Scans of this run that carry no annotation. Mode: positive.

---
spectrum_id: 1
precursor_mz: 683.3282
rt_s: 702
mass_to_charge: [150.132, 166.087, 187.148, 223.064, 225.044, 266.998, 283.284, 285.011, 297.081, 299.068, 355.068, 356.071, 371.101, 372.100, 373.081, 420.901, 430.086, 649.458, 657.506, 679.477, 680.532, 681.375]
h: [32, 13, 14, 21, 13, 30, 13, 41, 31, 16, 100, 15, 99, 32, 28, 13, 13, 13, 13, 14, 16, 15]

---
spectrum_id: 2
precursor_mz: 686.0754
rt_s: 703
mass_to_charge: [158.963, 223.064, 241.103, 266.997, 281.048, 282.057, 285.009, 297.084, 298.083, 299.064, 355.071, 356.070, 357.069, 362.927, 371.103, 372.103, 373.105, 429.090, 430.086, 683.432, 683.523, 684.438]
h: [23, 41, 12, 17, 35, 13, 18, 39, 26, 41, 52, 18, 21, 14, 57, 12, 13, 12, 12, 100, 12, 72]

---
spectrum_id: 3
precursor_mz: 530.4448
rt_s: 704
mass_to_charge: [135.116, 138.061, 177.131, 195.104, 199.166, 201.162, 226.955, 264.233, 288.925, 320.177, 325.059, 327.893, 329.975, 362.923, 415.254, 431.203, 455.316, 474.005, 488.424, 489.330, 496.829, 497.827]
h: [69, 67, 67, 57, 51, 75, 100, 64, 71, 63, 56, 53, 57, 61, 56, 52, 55, 53, 53, 59, 52, 72]

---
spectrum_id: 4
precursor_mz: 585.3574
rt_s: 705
mass_to_charge: [135.105, 150.121, 151.144, 226.951, 273.143, 274.153, 275.160, 311.932, 315.195, 316.197, 317.203, 319.221, 330.225, 343.224, 344.227, 345.237, 379.915, 447.941, 484.241, 538.584, 539.454, 582.614]
h: [11, 12, 11, 20, 26, 15, 91, 11, 100, 24, 13, 11, 12, 18, 23, 15, 18, 12, 12, 12, 22, 22]

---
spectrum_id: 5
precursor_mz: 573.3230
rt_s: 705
mass_to_charge: [130.160, 153.056, 158.964, 192.113, 265.956, 330.221, 371.254, 420.872, 437.237, 441.326, 486.385, 496.545, 501.344, 508.138, 530.520, 535.242, 570.315, 570.414, 570.741, 571.334, 571.409, 571.455]
h: [52, 51, 86, 50, 92, 55, 48, 49, 48, 60, 50, 51, 63, 59, 50, 77, 49, 50, 53, 72, 82, 100]

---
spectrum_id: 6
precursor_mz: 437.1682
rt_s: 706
mass_to_charge: [149.019, 248.196, 254.065, 267.136, 307.183, 320.861, 352.283, 371.160, 371.204, 374.228, 374.272, 375.264, 376.283, 377.233, 412.392, 434.288, 435.199, 435.240, 435.289]
h: [24, 31, 22, 20, 19, 19, 20, 16, 20, 20, 34, 17, 32, 23, 19, 100, 19, 24, 68]

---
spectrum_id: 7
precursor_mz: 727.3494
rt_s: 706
mass_to_charge: [149.048, 150.133, 158.965, 167.107, 173.073, 200.953, 205.076, 226.948, 265.962, 301.099, 309.167, 327.986, 360.026, 379.908, 386.198, 415.061, 453.895, 672.485, 685.442, 686.435, 687.450, 723.457]
h: [35, 37, 74, 36, 34, 40, 39, 79, 68, 34, 36, 43, 41, 36, 37, 43, 58, 35, 82, 100, 44, 55]

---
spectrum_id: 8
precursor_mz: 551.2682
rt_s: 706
mass_to_charge: [127.036, 129.993, 136.013, 150.129, 186.087, 188.102, 199.093, 222.118, 242.936, 254.278, 263.156, 282.319, 283.334, 336.163, 349.125, 464.514, 481.260, 503.244, 508.544, 509.263, 509.548, 548.327]
h: [27, 29, 24, 29, 27, 29, 25, 31, 29, 48, 27, 25, 28, 33, 31, 39, 75, 30, 100, 28, 38, 27]

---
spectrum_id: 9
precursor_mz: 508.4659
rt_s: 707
mass_to_charge: [130.164, 200.953, 232.972, 240.266, 256.261, 270.326, 287.145, 329.259, 373.166, 421.215, 437.234, 439.143, 441.299, 442.297, 467.360, 469.325, 470.338, 471.101, 504.809, 505.353, 506.351, 506.566]
h: [33, 33, 30, 32, 100, 33, 29, 37, 31, 33, 43, 29, 99, 46, 32, 95, 29, 32, 29, 45, 46, 46]

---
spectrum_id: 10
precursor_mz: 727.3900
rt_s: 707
mass_to_charge: [113.059, 188.113, 189.165, 285.183, 313.338, 353.912, 372.974, 378.246, 379.920, 392.891, 430.919, 468.902, 507.831, 553.473, 641.434, 642.604, 685.438, 686.438, 687.430, 724.528, 724.609, 725.433]
h: [20, 29, 22, 18, 24, 19, 19, 19, 18, 21, 20, 20, 19, 20, 19, 20, 100, 46, 20, 26, 24, 20]

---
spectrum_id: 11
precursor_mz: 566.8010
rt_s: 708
mass_to_charge: [90.986, 98.984, 158.964, 184.892, 226.952, 232.135, 270.264, 282.311, 287.163, 294.938, 330.858, 348.299, 362.928, 363.927, 399.291, 399.375, 430.917, 497.809, 522.558, 564.373, 564.612, 565.256]
h: [15, 11, 46, 11, 100, 11, 11, 23, 17, 16, 12, 12, 63, 12, 12, 11, 53, 12, 22, 15, 12, 17]

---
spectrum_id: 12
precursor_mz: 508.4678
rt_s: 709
mass_to_charge: [130.157, 197.138, 226.951, 240.276, 256.266, 257.265, 259.073, 284.294, 301.061, 316.799, 317.111, 371.160, 438.252, 440.934, 441.299, 442.296, 471.108, 505.328, 505.514, 506.272, 506.342, 506.566]
h: [28, 30, 27, 27, 57, 42, 26, 84, 32, 27, 29, 48, 30, 30, 86, 32, 43, 35, 27, 30, 27, 100]

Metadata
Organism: Cyanobacteria
MS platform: maXis
Preparation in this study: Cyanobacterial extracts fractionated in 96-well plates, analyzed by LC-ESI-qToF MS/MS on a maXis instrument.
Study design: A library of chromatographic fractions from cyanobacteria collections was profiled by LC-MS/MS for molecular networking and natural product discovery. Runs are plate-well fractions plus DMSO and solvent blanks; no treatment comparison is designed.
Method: LC-ESI-qToF MS/MS, maXis
Project: Cyanobacteria
